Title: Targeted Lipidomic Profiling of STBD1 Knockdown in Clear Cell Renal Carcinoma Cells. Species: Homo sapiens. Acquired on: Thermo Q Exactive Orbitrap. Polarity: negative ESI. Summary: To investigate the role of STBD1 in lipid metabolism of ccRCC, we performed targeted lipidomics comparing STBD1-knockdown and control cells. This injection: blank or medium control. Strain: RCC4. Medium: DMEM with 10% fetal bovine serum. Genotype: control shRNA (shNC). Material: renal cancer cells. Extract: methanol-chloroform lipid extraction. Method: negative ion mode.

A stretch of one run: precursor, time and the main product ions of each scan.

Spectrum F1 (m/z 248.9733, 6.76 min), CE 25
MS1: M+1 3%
112.9844(2%)
248.9731(100%)

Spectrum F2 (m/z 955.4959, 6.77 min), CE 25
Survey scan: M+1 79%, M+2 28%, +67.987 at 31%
75.0065(28%)
79.0449(38%)
105.8664(29%)
138.9300(37%)
281.2489(61%)
283.2449(34%)
642.2101(36%)
766.1998(40%)
819.5147(100%)

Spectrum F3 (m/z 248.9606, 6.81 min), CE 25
112.9844(100%)

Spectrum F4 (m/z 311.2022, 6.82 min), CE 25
146.9602(13%)
149.0965(13%)
174.9553(100%)
311.1989(66%)

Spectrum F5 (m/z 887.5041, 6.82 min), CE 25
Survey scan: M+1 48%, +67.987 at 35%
281.2475(100%)
327.2321(42%)
454.0269(30%)
758.1627(31%)
819.5211(88%)

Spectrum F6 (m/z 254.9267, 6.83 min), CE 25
186.9264(39%)
186.9387(100%)

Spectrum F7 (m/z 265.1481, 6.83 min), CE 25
76.0112(12%)
95.9208(11%)
119.1251(9%)
219.8453(21%)
265.1477(100%)

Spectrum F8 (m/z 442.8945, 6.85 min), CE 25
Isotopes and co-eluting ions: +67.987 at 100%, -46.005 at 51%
97.4745(30%)
97.4812(63%)
102.9556(100%)
238.9310(33%)
248.0013(17%)

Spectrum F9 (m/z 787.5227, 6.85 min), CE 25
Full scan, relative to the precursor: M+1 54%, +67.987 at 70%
112.9843(100%)
314.7956(11%)
360.3917(10%)
403.0573(8%)
659.5134(14%)
690.8917(9%)

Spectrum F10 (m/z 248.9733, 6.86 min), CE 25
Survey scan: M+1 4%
112.9843(2%)
248.9731(100%)

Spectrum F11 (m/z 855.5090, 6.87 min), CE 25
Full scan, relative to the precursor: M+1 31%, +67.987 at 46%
112.9845(100%)
202.8876(13%)
230.9598(14%)
555.3535(14%)

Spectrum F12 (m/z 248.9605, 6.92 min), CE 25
112.9844(100%)

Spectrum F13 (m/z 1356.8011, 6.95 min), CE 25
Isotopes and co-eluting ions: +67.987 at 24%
83.0118(9%)
87.0068(28%)
87.8857(7%)
92.0983(8%)
106.9185(8%)
201.1801(9%)
290.0883(100%)
473.7002(8%)
650.5070(9%)
782.9214(10%)
1356.7888(27%)

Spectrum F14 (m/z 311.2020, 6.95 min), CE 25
99.9231(5%)
146.9601(9%)
149.0968(18%)
174.9554(100%)
311.1985(67%)

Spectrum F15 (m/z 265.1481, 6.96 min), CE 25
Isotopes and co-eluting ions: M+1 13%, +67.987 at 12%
135.0735(9%)
157.1999(8%)
219.8458(11%)
265.1485(100%)

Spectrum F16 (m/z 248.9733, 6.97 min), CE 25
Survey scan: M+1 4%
112.9843(2%)
248.9731(100%)

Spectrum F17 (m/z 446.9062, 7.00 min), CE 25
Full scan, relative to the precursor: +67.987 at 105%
77.5182(9%)
78.6594(9%)
82.0268(9%)
82.1871(9%)
87.1882(11%)
97.4785(30%)
174.9551(100%)
175.3843(10%)
197.5009(10%)
242.9429(31%)
415.6313(10%)

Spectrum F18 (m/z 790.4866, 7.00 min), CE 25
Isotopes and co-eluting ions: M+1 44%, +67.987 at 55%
112.9847(100%)
123.1662(10%)
289.3290(11%)
609.0652(14%)

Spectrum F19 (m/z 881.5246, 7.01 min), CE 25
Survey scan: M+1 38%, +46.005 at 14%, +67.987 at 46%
112.9843(100%)
180.9732(11%)
202.0562(9%)
488.6620(9%)
530.2037(9%)
664.6402(9%)
732.2628(10%)
801.4927(11%)

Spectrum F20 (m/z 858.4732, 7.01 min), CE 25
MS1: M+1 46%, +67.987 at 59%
112.9843(100%)
134.9697(13%)
333.7406(12%)
401.3961(12%)
503.1954(12%)
583.6013(15%)
649.2936(13%)
663.2629(13%)

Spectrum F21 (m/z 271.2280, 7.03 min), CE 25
253.1816(19%)
254.9710(14%)
271.2281(100%)

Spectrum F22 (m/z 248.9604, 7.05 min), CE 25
112.9844(100%)

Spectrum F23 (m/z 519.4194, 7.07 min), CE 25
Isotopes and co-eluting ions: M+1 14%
127.9525(94%)
156.9344(97%)
290.0316(100%)
433.4451(98%)

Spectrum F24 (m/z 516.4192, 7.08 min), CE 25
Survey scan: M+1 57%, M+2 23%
171.0023(72%)
200.8868(76%)
221.9369(76%)
229.8175(100%)
296.8614(67%)
349.2726(71%)

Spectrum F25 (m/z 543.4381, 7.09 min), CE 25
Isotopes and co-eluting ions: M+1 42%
75.9648(25%)
97.4784(100%)
141.8065(22%)
377.8094(22%)
445.9144(23%)

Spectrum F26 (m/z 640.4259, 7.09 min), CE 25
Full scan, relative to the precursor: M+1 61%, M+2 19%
96.8666(100%)
99.8700(84%)
158.9753(98%)
163.0803(84%)
177.9873(95%)
253.7744(92%)
303.3047(82%)
508.9886(86%)

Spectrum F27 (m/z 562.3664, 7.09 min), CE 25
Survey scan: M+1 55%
80.9155(100%)
90.9646(14%)
165.8974(16%)
413.4446(17%)

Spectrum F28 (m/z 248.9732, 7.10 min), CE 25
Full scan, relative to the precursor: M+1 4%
112.9843(1%)
248.9731(100%)

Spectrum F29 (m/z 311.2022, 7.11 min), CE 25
107.9578(6%)
146.9605(15%)
149.0966(14%)
174.9555(100%)
234.2919(7%)
311.1994(96%)

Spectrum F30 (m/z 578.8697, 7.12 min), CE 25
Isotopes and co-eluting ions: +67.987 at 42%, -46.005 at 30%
100.9993(41%)
102.9552(100%)
115.0404(45%)
122.0989(44%)
156.0979(44%)
174.0868(45%)
181.1815(42%)
182.9596(39%)
214.9488(45%)
238.9311(50%)
367.1529(49%)
426.7885(43%)

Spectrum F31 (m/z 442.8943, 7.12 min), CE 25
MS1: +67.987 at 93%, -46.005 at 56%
78.6958(17%)
97.4777(93%)
102.9557(100%)
102.9612(21%)
140.4435(16%)
143.7236(17%)
181.0760(19%)
230.3928(22%)
299.4245(19%)

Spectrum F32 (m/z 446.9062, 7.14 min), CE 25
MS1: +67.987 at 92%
97.4740(17%)
97.4799(34%)
105.8073(12%)
112.5164(11%)
114.2189(12%)
130.5900(12%)
174.9555(100%)
242.9433(35%)
319.2042(12%)

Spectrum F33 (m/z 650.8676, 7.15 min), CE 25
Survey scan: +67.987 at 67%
135.8397(27%)
174.9551(100%)
224.2804(23%)
242.9433(98%)
310.9306(45%)
576.6075(76%)

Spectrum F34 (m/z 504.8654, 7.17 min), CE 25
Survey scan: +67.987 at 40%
87.2236(73%)
92.5399(61%)
101.8013(61%)
164.9262(100%)
192.7359(65%)
231.6442(64%)
434.3455(68%)

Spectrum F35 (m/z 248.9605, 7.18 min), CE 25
112.9844(100%)

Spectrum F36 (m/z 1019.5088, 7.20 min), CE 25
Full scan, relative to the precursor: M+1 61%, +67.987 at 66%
130.1470(12%)
241.0113(24%)
281.2494(21%)
299.2242(14%)
303.2346(28%)
464.5609(16%)
566.1814(17%)
601.8365(13%)
883.5338(100%)

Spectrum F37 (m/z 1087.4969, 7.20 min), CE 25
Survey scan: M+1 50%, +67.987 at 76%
128.1162(28%)
241.3006(30%)
303.2329(33%)
362.1025(25%)
398.9698(39%)
576.5374(49%)
576.6150(44%)
680.9919(23%)
694.5906(24%)
883.5291(100%)

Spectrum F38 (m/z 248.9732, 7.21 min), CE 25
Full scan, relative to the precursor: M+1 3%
112.9844(2%)
248.9732(100%)

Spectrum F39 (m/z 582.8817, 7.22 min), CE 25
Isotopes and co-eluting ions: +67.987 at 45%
78.8973(30%)
174.9557(100%)
200.1874(26%)
214.0329(28%)
241.8345(26%)
242.9432(83%)
310.9288(36%)

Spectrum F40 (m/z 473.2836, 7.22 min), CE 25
240.8078(13%)
271.9971(14%)
336.8604(15%)
473.2871(100%)

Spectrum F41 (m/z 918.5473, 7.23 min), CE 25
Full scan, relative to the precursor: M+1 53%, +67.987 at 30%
212.8846(16%)
241.2171(97%)
386.4019(16%)
409.2385(100%)
492.1421(19%)
531.3597(18%)
741.0546(19%)

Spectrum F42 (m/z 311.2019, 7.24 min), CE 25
149.0963(18%)
174.9553(100%)
211.9484(6%)
245.8124(6%)
311.1993(85%)

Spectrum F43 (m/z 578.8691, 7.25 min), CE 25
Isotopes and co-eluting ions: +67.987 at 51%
97.4806(77%)
102.9553(100%)
108.7976(46%)
111.8230(58%)
202.6564(66%)
238.9315(79%)
266.1703(54%)

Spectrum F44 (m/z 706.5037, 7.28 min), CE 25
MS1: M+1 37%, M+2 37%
97.4775(100%)
180.0889(34%)
459.2549(32%)

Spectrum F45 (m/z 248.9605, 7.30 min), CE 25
112.9843(100%)

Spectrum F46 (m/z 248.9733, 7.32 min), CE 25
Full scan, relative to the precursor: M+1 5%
112.9844(2%)
248.9731(100%)

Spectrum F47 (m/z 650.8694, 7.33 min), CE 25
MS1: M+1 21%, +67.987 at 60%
138.0022(27%)
174.9554(100%)
242.9431(94%)
310.9308(62%)
449.8685(30%)
492.0422(31%)

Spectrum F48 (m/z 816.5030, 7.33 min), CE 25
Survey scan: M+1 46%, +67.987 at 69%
100.9020(27%)
112.9841(100%)
133.0138(26%)
152.0354(26%)
231.7323(28%)
479.0326(28%)
734.3519(35%)

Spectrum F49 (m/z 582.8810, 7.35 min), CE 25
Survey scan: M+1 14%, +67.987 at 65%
174.9558(100%)
242.9435(39%)
274.1833(32%)
304.0764(34%)
335.2203(30%)
349.3829(38%)
486.2623(32%)

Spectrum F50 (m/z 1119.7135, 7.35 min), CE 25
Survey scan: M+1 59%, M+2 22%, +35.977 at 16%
98.0743(27%)
112.9848(35%)
171.9473(25%)
186.1031(30%)
205.1596(68%)
216.9626(27%)
330.9815(35%)
441.4990(28%)
683.3839(44%)
901.5436(53%)
1055.1927(31%)
1119.7024(100%)

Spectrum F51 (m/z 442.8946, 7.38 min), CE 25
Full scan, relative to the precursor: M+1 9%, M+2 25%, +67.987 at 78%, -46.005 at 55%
79.6877(23%)
81.8491(25%)
90.9922(25%)
97.4786(44%)
102.9552(100%)
238.9318(31%)
419.5905(23%)

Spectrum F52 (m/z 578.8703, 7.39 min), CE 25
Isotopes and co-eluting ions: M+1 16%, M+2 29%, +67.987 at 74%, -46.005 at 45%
167.9947(58%)
228.9486(73%)
238.9280(67%)
247.1693(59%)
259.9215(63%)
302.3294(81%)
306.9179(100%)

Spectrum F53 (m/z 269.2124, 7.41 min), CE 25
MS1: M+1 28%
132.9789(9%)
269.2120(100%)

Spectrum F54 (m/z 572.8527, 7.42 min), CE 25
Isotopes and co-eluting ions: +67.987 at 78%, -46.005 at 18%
129.1722(56%)
164.9270(74%)
174.9556(100%)
209.0627(57%)
237.1093(75%)
295.2375(65%)
557.8348(61%)

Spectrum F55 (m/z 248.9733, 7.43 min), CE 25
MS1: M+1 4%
112.9844(1%)
248.9732(100%)

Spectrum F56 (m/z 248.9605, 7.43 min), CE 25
112.9844(100%)

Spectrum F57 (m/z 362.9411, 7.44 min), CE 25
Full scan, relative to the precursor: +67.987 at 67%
76.5492(16%)
97.4804(76%)
120.6815(16%)
144.0477(17%)
158.9774(100%)
199.5156(19%)
226.9658(19%)

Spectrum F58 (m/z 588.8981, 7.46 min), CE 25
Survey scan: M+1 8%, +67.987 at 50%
111.0445(18%)
112.9842(100%)
119.0892(20%)
173.0967(18%)
248.9607(41%)
304.6847(22%)
445.3532(20%)

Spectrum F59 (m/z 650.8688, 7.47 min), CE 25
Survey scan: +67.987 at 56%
102.8673(25%)
174.9558(100%)
199.8216(33%)
204.8754(26%)
242.9433(80%)
297.8093(26%)
310.9319(45%)

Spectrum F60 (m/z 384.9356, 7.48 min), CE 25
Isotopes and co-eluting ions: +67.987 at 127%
97.4805(18%)
112.9843(100%)
130.5546(5%)
137.5604(5%)
155.2074(5%)
174.7242(4%)
180.9724(7%)
372.8349(5%)

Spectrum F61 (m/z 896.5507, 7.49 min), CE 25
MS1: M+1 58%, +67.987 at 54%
92.0646(7%)
152.9943(5%)
241.0112(16%)
241.2169(12%)
288.2918(10%)
297.0396(3%)
377.2091(13%)
539.2634(9%)
552.5710(3%)
828.5623(100%)

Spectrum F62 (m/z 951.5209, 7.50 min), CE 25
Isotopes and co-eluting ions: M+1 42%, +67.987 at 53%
196.0781(16%)
241.0109(20%)
283.2642(21%)
883.5374(100%)

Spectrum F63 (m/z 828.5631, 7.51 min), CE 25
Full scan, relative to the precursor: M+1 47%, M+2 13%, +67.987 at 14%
78.9577(3%)
92.0646(7%)
152.9950(9%)
207.1391(1%)
223.0009(8%)
241.0116(32%)
241.2172(31%)
259.0219(3%)
288.2926(29%)
297.0378(4%)
315.0499(1%)
377.2096(19%)
395.2193(1%)
424.2853(2%)
539.2631(13%)
557.2731(3%)
586.3387(2%)
828.5624(100%)

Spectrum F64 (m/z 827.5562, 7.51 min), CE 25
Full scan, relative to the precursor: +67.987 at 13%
84.9035(9%)
113.9184(7%)
125.0057(8%)
125.0148(8%)
152.9953(12%)
241.0123(32%)
241.2166(44%)
264.9438(9%)
287.2863(33%)
336.7741(9%)
377.2107(10%)
496.2822(8%)
539.2626(12%)
553.3629(9%)
631.9061(9%)
827.5564(100%)

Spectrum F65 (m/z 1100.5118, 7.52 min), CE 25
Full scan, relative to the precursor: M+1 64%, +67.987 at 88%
258.8117(19%)
330.9802(32%)
398.9683(38%)
466.9540(16%)
508.9011(15%)
543.7609(17%)
828.5638(100%)
880.5662(17%)

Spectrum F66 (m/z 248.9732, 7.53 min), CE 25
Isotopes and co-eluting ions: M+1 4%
112.9843(2%)
248.9732(100%)

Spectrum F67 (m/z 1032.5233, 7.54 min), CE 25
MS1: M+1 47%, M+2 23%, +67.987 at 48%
91.9819(9%)
168.1657(10%)
175.2182(9%)
262.9932(13%)
279.9985(10%)
297.2603(10%)
330.9834(27%)
340.9313(9%)
368.4278(10%)
398.9670(26%)
547.2023(10%)
828.5616(100%)
909.7498(11%)

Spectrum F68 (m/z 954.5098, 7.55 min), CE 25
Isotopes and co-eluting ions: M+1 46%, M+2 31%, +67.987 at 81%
335.8608(46%)
576.2448(95%)
828.5609(100%)
878.9422(56%)
886.5463(49%)

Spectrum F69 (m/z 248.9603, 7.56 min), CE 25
112.9843(100%)

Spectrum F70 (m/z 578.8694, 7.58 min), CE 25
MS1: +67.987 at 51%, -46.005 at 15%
97.4746(95%)
97.4812(100%)
97.7090(43%)
102.9551(60%)
142.5764(39%)
156.6444(47%)
215.6212(46%)
238.9321(64%)
456.5213(45%)

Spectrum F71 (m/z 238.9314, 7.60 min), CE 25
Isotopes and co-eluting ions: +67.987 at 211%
102.9555(100%)
103.8510(8%)
112.9845(15%)
147.1552(10%)
158.9251(10%)
168.0959(11%)
170.8924(11%)
195.1403(11%)
225.1339(9%)

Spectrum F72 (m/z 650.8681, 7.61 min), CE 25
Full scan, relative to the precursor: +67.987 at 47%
174.9556(88%)
242.9428(100%)
310.9335(24%)
412.6909(20%)
576.4270(34%)
576.5186(51%)

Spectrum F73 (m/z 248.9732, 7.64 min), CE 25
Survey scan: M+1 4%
112.9843(1%)
248.9731(100%)

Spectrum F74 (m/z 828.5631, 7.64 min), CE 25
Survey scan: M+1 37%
241.0118(32%)
241.2166(26%)
288.2923(40%)
297.0379(18%)
297.7612(13%)
377.2090(17%)
433.9941(14%)
828.5629(100%)
